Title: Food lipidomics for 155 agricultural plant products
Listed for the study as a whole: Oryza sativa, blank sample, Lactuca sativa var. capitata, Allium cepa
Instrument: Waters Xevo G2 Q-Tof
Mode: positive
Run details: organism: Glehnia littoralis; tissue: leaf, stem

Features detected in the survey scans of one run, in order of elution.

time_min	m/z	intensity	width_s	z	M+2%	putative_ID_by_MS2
0.23	365.105	1.0e4	3	-	-
0.23	319.097	4.1e3	3	-	-
0.24	633.140	7.7e3	4	-	-
0.24	383.131	5.6e3	4	-	-
0.24	353.084	2.8e3	4	-	-
0.24	412.196	2.3e3	7	-	-
0.27	303.049	2.8e4	6	1	-	C15H11O7+
0.27	611.160	2.7e4	7	1	-
0.27	465.102	1.5e4	8	-	-	C21H21O12+
0.27	455.155	9.6e3	6	-	-
0.27	661.210	9.0e3	6	-	-
0.27	487.087	3.1e3	6	-	-
0.27	207.064	3.0e3	6	-	-
0.27	259.093	2.8e3	12	-	-
0.27	449.103	2.4e3	8	-	-
0.27	355.173	2.2e3	6	-	-
0.30	605.184	9.6e3	8	-	-
0.30	645.215	8.6e3	9	1	-
0.30	293.101	5.1e3	8	-	-
0.34	247.098	7.1e4	8	1	-	C14H15O4+
0.34	433.091	8.7e3	11	1	-
0.34	291.122	7.3e3	9	1	-
0.34	463.102	5.9e3	11	-	-
0.34	510.140	5.0e3	9	-	-
0.34	285.073	2.6e3	11	-	-
0.37	247.059	6.1e5	6	1	2
0.37	217.049	4.4e5	9	1	2	C12H9O4+
0.37	269.080	3.3e4	9	1	-	C16H13O4+
0.37	480.128	7.5e3	11	-	-
0.37	450.116	6.3e3	9	1	-
0.37	241.085	3.2e3	10	-	-
0.42	287.091	4.8e4	9	1	-	C16H15O5+
0.53	271.096	1.3e6	10	1	2	C16H15O4+
0.53	203.034	7.3e5	10	1	2	C11H7O4+
0.53	288.123	3.8e4	8	1	-
0.53	271.315	4.3e3	7	-	-
0.53	229.049	3.0e3	10	-	-
0.56	558.211	6.3e3	8	1	9
0.56	202.997	5.4e3	8	-	-
0.56	203.187	2.5e3	7	-	-
